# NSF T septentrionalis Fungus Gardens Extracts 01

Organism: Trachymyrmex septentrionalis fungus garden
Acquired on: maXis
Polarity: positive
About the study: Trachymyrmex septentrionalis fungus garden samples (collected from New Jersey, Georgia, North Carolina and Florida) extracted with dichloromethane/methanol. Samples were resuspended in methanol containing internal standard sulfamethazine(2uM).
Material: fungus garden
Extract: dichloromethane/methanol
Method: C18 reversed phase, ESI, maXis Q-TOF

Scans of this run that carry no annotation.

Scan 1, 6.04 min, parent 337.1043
169.1013  59
195.1169  54
216.0888  130
220.9198  69
229.1023  48
235.9960  143
256.2637  150
260.0565  137
277.1618  118
322.2104  102
328.1149  66
333.9691  118
335.2402  157
337.1014  999

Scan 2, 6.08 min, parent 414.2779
192.0506  59
204.8383  48
207.1182  55
209.1305  41
219.0923  57
219.1203  44
231.1177  66
234.1492  49
237.1268  999
238.1301  125
239.1338  75
266.1715  47
268.1833  58
291.1214  41
315.1761  457
316.1865  88
321.2026  41
329.9707  63
334.1892  42
343.1475  43
382.2700  50
412.1856  73

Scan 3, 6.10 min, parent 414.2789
181.0965  88
211.0130  97
216.0924  101
218.0589  71
231.1147  92
237.0650  139
237.1269  999
242.1012  150
254.1411  175
263.1014  87
267.0568  71
282.9783  52
284.1730  81
315.1799  196
316.1824  120
331.1753  78
335.1656  111
341.1474  125
356.3065  101
361.2070  77
372.9525  125
398.1724  88

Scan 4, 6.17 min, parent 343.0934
166.0792  46
185.0364  48
197.1336  30
200.0410  50
202.0416  36
207.1047  36
211.1100  54
217.1045  32
228.0363  34
233.1878  34
234.0016  57
244.9875  31
261.0158  999
261.0631  59
262.0169  112
263.0142  115
302.9622  40
305.1458  40
309.2068  31
323.2147  49
343.0890  53

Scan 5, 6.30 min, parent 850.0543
201.0939  92
244.1219  106
246.9351  75
271.1671  84
313.2740  90
337.1495  94
355.1524  78
425.0164  77
443.1743  79
458.2243  87
487.9095  80
506.0306  75
537.4557  81
612.3694  90
634.6383  111
692.9772  77
695.7126  78
703.4616  77
711.1041  83
777.2365  112
808.0025  999
808.9892  187

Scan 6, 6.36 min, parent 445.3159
185.0405  44
185.1353  63
187.1111  61
201.1219  69
229.1919  46
235.1466  59
239.0355  51
245.1251  42
246.1077  51
247.0807  43
275.1131  48
306.1405  56
315.1895  46
317.1294  65
321.1710  42
331.2446  53
362.1925  639
363.1922  221
366.2110  47
383.1321  52
400.2254  49
445.3134  999

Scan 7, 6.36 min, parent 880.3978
187.1563  138
212.1447  102
251.1200  94
285.0122  107
296.0911  104
412.7201  74
444.2257  127
476.0686  74
491.9971  77
589.3447  86
624.9376  109
647.0051  77
649.4539  139
690.3008  75
700.3337  195
778.7312  79
780.2086  79
783.1100  107
821.3747  266
824.3387  83
877.4418  90
880.3868  999

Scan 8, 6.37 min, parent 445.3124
192.8195  47
199.0168  54
214.1786  47
227.1018  63
232.9763  46
234.9964  46
245.1151  45
258.1251  48
260.1021  47
276.2074  41
302.1618  44
319.1297  51
334.9856  44
336.1252  52
353.1474  44
362.1873  434
363.1870  302
364.1913  110
364.2531  54
425.8571  60
430.2564  39
445.3130  999

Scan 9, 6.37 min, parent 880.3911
229.1293  83
274.1135  128
338.1046  139
339.2108  81
378.2507  93
390.0653  109
398.0514  130
403.1434  89
461.2193  82
469.1378  100
473.1769  99
546.1371  81
570.2150  97
577.5214  133
692.2398  103
716.8622  95
730.9614  114
760.3441  201
761.8976  84
780.6190  96
820.3635  287
880.3925  999

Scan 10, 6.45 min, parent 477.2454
187.9489  75
223.9068  54
230.9908  59
247.1249  56
250.9456  76
251.9938  73
261.1823  56
333.1274  56
341.1525  71
349.1912  72
353.1457  80
353.2549  57
377.1828  57
386.0569  57
397.1844  334
397.8276  59
404.9418  73
419.1547  80
441.1151  54
452.1757  68
475.2817  56
477.2450  999

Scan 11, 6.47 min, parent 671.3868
206.0235  209
206.1271  172
231.0513  288
248.0310  999
249.0391  160
249.0653  442
266.0429  899
273.0600  170
284.0524  697
291.0743  654
311.1802  201
327.0923  184
351.2269  186
352.1981  195
355.2537  182
421.1921  174
445.0805  223
495.2568  296
537.3419  174
563.0093  190
626.2227  172
654.4148  243

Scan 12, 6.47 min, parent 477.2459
181.1230  41
205.0920  34
228.0966  23
231.1749  48
256.1184  41
260.1208  50
296.1545  29
327.6612  67
359.1533  50
373.9945  35
392.2531  34
392.9665  45
393.1920  32
394.2165  28
397.1833  427
398.1959  26
398.4815  14
399.1865  14
435.0762  35
477.2430  999

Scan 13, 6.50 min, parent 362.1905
110.9266  19
175.1135  22
216.0928  14
218.0970  43
219.1161  49
231.1059  17
231.1341  14
232.1195  23
244.1122  119
245.1214  35
246.0979  18
246.1299  40
247.1284  18
248.1011  15
251.9624  15
256.1124  16
259.1671  20
261.2170  28
271.1323  15
281.2417  15
303.2000  21
362.1896  999

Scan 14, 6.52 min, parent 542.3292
246.0975  112
248.9845  105
255.7738  101
279.0886  109
281.1002  100
282.1628  91
293.0762  219
306.7758  158
311.0305  108
313.1502  120
341.0688  155
348.8574  123
351.0900  95
359.1896  80
375.1529  206
376.0892  122
377.1433  136
393.2038  83
463.3021  77
497.1239  105
539.1920  120
542.3245  999

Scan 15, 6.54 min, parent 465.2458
198.2148  16
203.1472  16
211.1293  17
216.0988  21
243.9893  15
252.0940  17
268.2848  16
274.2184  15
290.1656  15
320.1923  23
331.2167  14
358.2030  17
367.2645  323
368.2654  53
369.0376  20
401.2554  14
411.0079  22
430.0269  18
437.9933  14
462.1521  15
463.3443  17
465.2445  999

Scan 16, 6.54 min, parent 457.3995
193.1257  148
204.9013  113
218.1561  116
220.0055  102
236.1460  93
238.0892  163
251.1374  138
290.2796  102
299.0714  110
336.3192  166
343.0066  93
343.1760  144
350.0009  128
354.3333  250
376.1902  110
380.3180  405
381.3136  151
393.0548  102
398.3271  684
399.3353  226
439.9754  99
457.4012  999

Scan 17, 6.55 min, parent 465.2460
191.1380  21
191.1606  20
233.0922  35
254.1283  19
261.0864  18
307.1379  19
315.1498  24
319.1687  25
328.9370  28
334.9436  24
343.0703  24
348.2107  25
348.8358  20
367.2588  140
368.2771  30
392.8819  23
405.2022  26
413.2227  24
428.1555  30
430.0375  24
462.2913  19
465.2458  999

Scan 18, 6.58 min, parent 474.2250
189.1185  193
191.0659  119
208.1227  183
219.1501  136
225.1574  246
230.9461  163
245.0968  121
266.1622  130
273.1435  336
276.0186  999
277.0143  198
279.2472  163
281.0060  116
289.1176  141
301.1525  163
305.1322  155
307.2472  141
308.2363  108
328.0578  247
368.7564  111
390.3054  108
410.8442  116

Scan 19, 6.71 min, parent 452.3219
195.0985  88
217.1072  402
220.9821  109
237.1261  127
247.1155  103
255.1621  143
261.1414  330
262.1846  81
271.1337  88
274.1715  87
297.1915  169
317.1955  999
318.2023  102
318.2261  107
319.1001  74
331.1874  81
353.2399  81
353.6937  141
376.1920  124
392.2112  85
433.1280  75
452.3196  90

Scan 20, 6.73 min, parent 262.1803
178.0803  242
194.1116  70
205.1043  212
206.1181  999
207.1168  97
227.0584  150
230.1057  306
246.1538  196
252.0963  118

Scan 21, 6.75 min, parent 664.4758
193.1853  92
203.1057  83
233.1866  97
234.1932  130
264.1952  123
266.1585  78
277.2130  245
278.2135  299
321.2411  133
333.2159  134
351.2283  179
357.2367  86
377.6859  92
410.2574  86
420.2494  191
455.3198  80
501.3231  92
515.3499  80
519.3140  95
523.4749  999
524.4812  330
662.3604  93

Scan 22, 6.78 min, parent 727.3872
175.9478  20
217.0913  22
221.1306  20
263.0450  24
275.1082  18
312.1873  19
322.2386  22
333.1967  16
365.1328  34
367.0546  18
367.1409  16
385.1697  18
400.1304  34
403.0587  16
405.0964  18
410.2987  19
424.0289  16
437.7640  20
485.3217  17
519.1033  32
629.0422  17
727.3882  999

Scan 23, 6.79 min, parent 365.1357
184.1738  86
197.1362  88
219.0761  90
219.1307  106
229.1452  60
231.0752  80
244.2108  62
249.0829  68
251.1039  65
253.0987  68
254.1029  66
257.2255  62
259.1104  67
263.1060  94
273.1640  77
275.9701  70
289.1194  60
304.1418  72
319.1096  64
323.0978  75
363.2859  60
365.1324  999

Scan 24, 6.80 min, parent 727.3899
203.1006  39
283.2427  42
315.2839  44
343.2183  40
361.1684  47
365.1362  179
366.1324  41
367.1367  39
383.2654  56
388.9297  40
416.1192  40
423.1934  61
429.1355  56
435.1711  41
472.9932  39
496.2942  50
507.2916  58
536.9340  41
567.7021  44
675.3251  44
708.3089  50
727.3855  999

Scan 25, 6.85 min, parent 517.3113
175.1108  49
193.0667  55
193.1230  79
194.1349  48
211.1323  999
212.1366  130
229.1447  573
230.1415  73
239.0863  84
243.1003  48
247.1511  52
268.8996  56
285.1526  58
311.2161  106
339.1800  86
359.1533  47
385.1902  55
397.1543  90
439.2728  146
458.2826  60
479.2517  136
513.2638  54

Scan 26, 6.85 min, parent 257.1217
166.9767  789
185.0168  881
199.1126  730
201.9882  570
203.0141  999
204.0290  621
217.9973  931
218.9936  546
221.0473  738
235.0077  654
239.0167  856
240.1426  453
241.0976  520

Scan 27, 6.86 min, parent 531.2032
184.0844  39
229.1422  28
248.1274  35
267.0840  65
268.1714  32
278.0762  28
285.0972  169
303.1146  124
351.1449  42
361.1634  28
365.1449  41
389.1928  27
403.1847  27
413.1476  349
414.1624  30
451.3365  114
452.3394  32
454.9514  35
495.2287  866
496.2376  123
497.2326  85
531.2036  999

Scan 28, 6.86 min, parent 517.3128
175.1259  200
178.0817  166
193.1182  166
207.0752  183
211.1328  999
229.1441  522
230.1385  172
233.1001  131
238.1028  154
239.0871  142
240.2298  128
244.1155  165
260.9668  135
271.1154  155
279.1190  157
319.0880  154
357.1942  229
383.3378  135
397.1816  191
414.1597  141
479.2462  174
481.2459  148

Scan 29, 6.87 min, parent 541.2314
201.0723  58
207.0808  48
231.1152  51
265.0826  47
268.0855  39
285.0991  83
285.1239  84
286.1060  50
303.1203  104
347.1651  48
385.1886  78
413.1483  81
414.1700  50
429.1736  50
479.2599  194
480.2727  129
481.2622  156
495.2258  297
496.2380  139
526.3052  41
539.3165  45
541.2320  999

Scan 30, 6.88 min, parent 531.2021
251.0223  50
267.0840  42
268.1652  73
285.1028  115
286.0975  57
303.1154  102
324.2320  93
362.9555  38
370.2426  97
395.1475  43
401.2681  49
404.4933  54
413.1405  93
414.1639  50
431.1718  41
439.0814  44
451.3301  180
452.3417  56
495.2257  583
496.2269  162
497.2553  44
531.2005  999

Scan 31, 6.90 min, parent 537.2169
184.1662  71
207.0543  69
210.0950  74
253.1923  68
265.1115  78
269.1853  85
275.1918  75
285.0947  131
293.0334  91
302.1945  77
322.9740  76
325.2417  159
331.1736  78
364.1509  95
371.1296  69
413.1536  66
452.3296  125
479.2611  999
480.2659  398
518.3934  81
534.4328  162
535.3313  77

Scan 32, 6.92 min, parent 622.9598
221.9611  79
223.1145  81
303.2340  81
317.0018  86
321.1807  195
321.2410  131
322.1091  86
322.1827  80
322.9761  999
323.9764  205
324.9662  139
337.2339  105
342.9708  77
343.2500  94
434.9875  84
452.0963  70
477.9862  105
539.2819  82
540.0060  162
551.1379  74
586.3466  85
592.1425  78

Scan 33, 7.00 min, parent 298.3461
165.9838  109
171.1143  94
173.0618  106
178.0729  97
186.2245  88
197.9583  101
205.0679  114
205.1050  86
211.1511  134
212.1603  87
220.1702  79
223.1177  110
227.1774  157
248.1045  101
253.2610  152
255.1975  90
267.0040  87
268.0190  91
275.1096  87
275.1574  98
286.1100  95
298.3484  999

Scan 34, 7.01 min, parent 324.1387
174.0703  599
189.0896  458
191.0825  650
195.1782  633
231.1194  217
233.0804  441
254.1599  466
265.0885  683
278.9566  999
304.1063  508
305.1945  450
306.1648  791
310.1171  541

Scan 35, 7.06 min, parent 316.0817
166.9870  124
181.0258  132
187.1105  101
192.9576  83
208.1140  95
210.1035  42
213.1401  64
221.1920  101
223.1438  94
231.1192  119
243.1141  60
251.0811  82
254.2031  65
254.2563  162
256.2624  78
260.0168  999
262.0125  140
271.0833  112
273.0703  67
275.1077  88
283.0399  109
305.0070  79

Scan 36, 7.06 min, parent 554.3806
240.2327  66
251.1222  74
256.1382  54
266.1613  55
266.1924  59
274.1262  74
277.1414  53
301.1404  999
301.2060  57
302.0470  54
302.1432  162
335.2347  62
343.2269  103
353.0583  77
370.1692  67
427.2435  65
429.0909  51
435.1439  80
447.2338  70
493.3321  79
501.2962  68
508.3237  55

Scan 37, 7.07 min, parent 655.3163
181.0312  177
261.0876  101
261.1381  99
283.1217  114
284.1154  162
313.1166  354
331.1278  154
353.1682  185
365.1292  125
369.1888  503
379.2377  106
380.2383  260
431.0697  101
543.1942  999
544.2017  223
545.1996  126
599.2491  702
600.2544  223
652.3165  179
653.3388  173
653.4173  159
655.3099  225

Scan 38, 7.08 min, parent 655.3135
181.0248  106
227.0481  146
253.2505  81
283.1129  233
295.1104  70
313.1205  372
313.1741  78
315.2362  81
354.1742  76
357.2675  85
369.1802  409
372.2236  73
380.2394  214
433.1409  67
487.1367  123
543.1902  910
544.1896  201
545.1908  111
599.2495  999
600.2557  198
619.3699  65
655.3142  283

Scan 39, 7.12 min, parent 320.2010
171.0583  249
172.0646  198
177.1246  229
187.1054  100
191.0861  315
193.1185  204
223.1030  155
226.2528  386
240.2789  108
246.1586  86
257.2201  80
259.2379  182
291.2413  55
296.1353  123
318.3177  999

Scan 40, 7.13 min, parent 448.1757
178.0778  31
219.1718  44
232.0392  101
233.0275  30
249.0469  33
252.1521  45
264.0328  34
297.1443  51
335.8407  33
347.0453  30
355.1685  34
366.0934  33
384.2005  32
404.1870  999
404.2668  44
405.1878  162
406.1902  107
411.2560  34
448.1749  233

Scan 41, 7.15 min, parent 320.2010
171.0634  999
175.1449  161
180.0715  971
183.1183  103
192.0962  106
223.1110  92
225.1266  317
226.2560  115
245.1515  76
253.0575  118
254.0552  115
263.1871  134
269.1412  117
270.1428  98
272.0323  99
279.2306  112
287.1390  109
291.0899  161
303.2321  115
306.1587  129
311.9985  79
318.3191  249

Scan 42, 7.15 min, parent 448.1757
180.0706  62
192.9875  34
229.0721  40
232.0430  137
239.1454  41
250.0490  31
280.1329  46
324.3180  30
355.1172  33
358.0956  36
358.8437  35
365.6699  46
366.1811  39
384.1882  41
389.1987  36
393.1963  34
404.1865  999
405.1872  387
406.1839  45
448.1762  249

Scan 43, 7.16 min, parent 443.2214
184.0437  253
184.0753  104
195.0574  96
201.0406  95
210.0566  683
211.0717  128
228.0678  823
229.0880  109
254.1711  86
279.1877  101
284.1078  87
331.1286  330
335.0985  92
336.0751  83
340.2271  90
353.0776  99
359.2604  88
382.2050  999
383.2082  320
407.2005  90
440.3105  121
441.3566  115

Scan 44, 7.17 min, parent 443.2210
184.0412  77
191.1498  88
210.0558  226
229.0698  74
229.1052  104
242.0746  92
254.1718  157
255.1763  67
256.0594  87
271.2091  63
272.0563  999
273.0615  66
287.1513  81
312.1288  91
324.2355  123
345.1067  72
360.1665  76
361.2473  68
377.1522  85
378.1422  69
382.2033  363
383.2042  235

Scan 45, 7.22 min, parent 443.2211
172.1675  50
184.0414  209
198.0558  45
198.1307  54
210.0581  496
228.0694  610
228.1941  44
229.0676  210
247.2076  64
254.1694  151
255.1419  76
263.1090  43
270.0800  75
272.0585  999
273.0578  152
292.0744  47
327.1923  54
382.2029  652
383.2080  114
404.1916  43
421.2034  61
441.2997  46

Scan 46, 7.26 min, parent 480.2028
185.1329  94
204.0849  71
210.0193  95
210.0578  176
211.1532  82
228.0704  151
229.0759  75
255.2188  81
299.1428  106
313.1938  119
315.1125  83
341.1432  76
353.0196  75
353.1227  131
357.1715  228
375.1863  118
382.2032  140
404.1833  999
405.1879  380
405.9677  78
406.1941  71
480.2015  254

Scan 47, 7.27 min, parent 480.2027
173.1326  83
175.0318  83
184.0483  130
184.0677  120
230.1076  143
247.0931  128
251.1080  109
259.0350  92
286.8974  105
314.1945  118
337.0717  95
339.1620  105
349.1619  98
357.1959  85
382.2094  275
383.2106  138
384.2059  111
395.2467  125
404.1872  999
424.1030  89
435.2191  99
480.1981  87

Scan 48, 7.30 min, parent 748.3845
321.2382  32
404.1883  157
405.1917  37
448.1756  999
449.1774  265
450.1773  89
575.4954  44
577.5182  50

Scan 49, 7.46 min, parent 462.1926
208.0617  124
208.1366  169
210.1003  143
212.1029  122
217.1102  176
234.0625  118
239.1438  104
240.1173  105
266.1778  133
280.1357  122
305.1337  105
331.1550  105
346.1688  108
351.1430  182
357.1335  115
373.1671  108
381.3721  152
384.2305  125
399.2102  108
418.2077  690
459.3445  139
462.1972  999

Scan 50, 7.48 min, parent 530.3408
191.1436  70
208.1095  337
282.2042  88
290.2336  76
297.0407  97
303.1765  79
350.1393  75
360.2224  999
360.3024  69
360.7197  156
361.2179  273
364.1328  81
369.2170  203
369.7229  140
389.2546  70
412.2338  82
440.1999  75
451.5226  70
479.2529  74
513.2723  77
527.3600  155
528.3605  75

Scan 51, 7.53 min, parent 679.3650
214.0646  13
283.2639  56
284.2643  43
299.2576  56
300.2587  17
335.1590  12
365.2369  17
376.2519  23
377.1979  19
377.2515  19
379.2771  16
381.2709  13
393.8817  13
405.1825  13
480.7845  14
523.4753  34
535.4708  126
536.4786  69
537.4758  13
619.3579  12
677.4058  20
679.3654  999

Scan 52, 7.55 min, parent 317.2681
166.9887  113
167.9922  99
183.0749  76
183.1121  54
195.1107  50
200.0390  103
201.0433  41
202.0494  45
221.0981  49
223.1138  154
233.0209  225
236.0155  52
253.1001  47
258.2334  79
260.0189  999
261.0254  178
261.1626  51
262.0204  87
283.0320  45
299.1930  53
315.0112  72
315.0968  103

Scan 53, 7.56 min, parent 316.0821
171.1091  87
178.1667  67
195.0810  34
200.0471  66
201.0443  72
213.0511  84
218.0109  49
223.1105  55
233.0213  248
235.0076  63
242.1641  87
257.2324  74
260.0219  999
260.1211  46
261.0330  46
262.0136  32
263.0254  46
282.1290  90
303.1807  69
314.3675  56

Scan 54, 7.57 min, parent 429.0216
167.9942  141
234.0399  60
262.0358  999
263.0400  126
264.0348  52

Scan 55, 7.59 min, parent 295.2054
167.9970  301
182.0690  245
185.0675  368
193.1077  249
198.9505  230
199.1127  223
205.1026  297
217.8154  230
219.1225  282
225.0499  293
225.1263  230
229.1003  234
239.1441  999
240.1491  212
267.1816  416
278.1535  565
279.1697  728
280.1709  260
280.9471  189
283.0659  108

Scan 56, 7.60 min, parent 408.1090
195.0495  66
209.0996  70
211.1093  31
226.0982  66
227.1075  203
240.1009  45
240.1241  31
241.1236  449
242.1307  953
243.1359  125
284.0695  67
285.0885  32
374.1146  43
393.1069  32
406.3424  54
408.1081  999

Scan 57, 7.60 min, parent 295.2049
167.9960  582
172.9572  99
195.1064  168
197.1328  288
197.9425  246
201.1310  252
219.1179  279
220.1111  198
221.1345  300
226.1698  216
228.0903  273
234.8813  261
239.1454  999
240.1453  219
240.2045  201
250.0646  297
251.1718  159
256.2635  252
275.1715  234
278.1506  141
280.1649  237
293.0046  183

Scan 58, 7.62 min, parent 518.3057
188.1444  597
228.1029  331
231.1138  192
254.1186  168
271.0670  142
272.0905  161
287.1404  238
308.1946  195
310.1800  859
311.1812  139
336.1971  282
337.1976  121
347.1427  117
349.1870  119
359.1902  136
363.2422  128
391.2119  130
412.2604  119
414.2417  999
415.1800  131
415.2432  672
440.2646  154

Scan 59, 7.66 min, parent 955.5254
442.3466  76
521.2066  74
591.4918  75
613.2403  80
619.1966  67
637.7791  80
646.2403  71
653.3010  70
658.2696  73
659.4079  75
670.0635  77
676.3876  83
696.6351  91
709.4193  77
713.4606  81
734.4760  107
774.1415  71
778.4941  87
791.8084  88
805.5490  69
855.4616  75
955.5253  999

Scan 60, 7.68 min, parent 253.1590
101.1366  50
165.9839  106
173.0575  111
178.0784  94
179.0867  104
182.1174  131
183.1125  182
185.1331  84
192.0851  129
193.1027  167
196.0866  323
197.1285  173
205.1004  80
210.1004  97
211.1138  123
220.1225  296
225.1271  999
226.1348  83
233.0714  108
235.1627  115
237.1272  112
253.1565  712
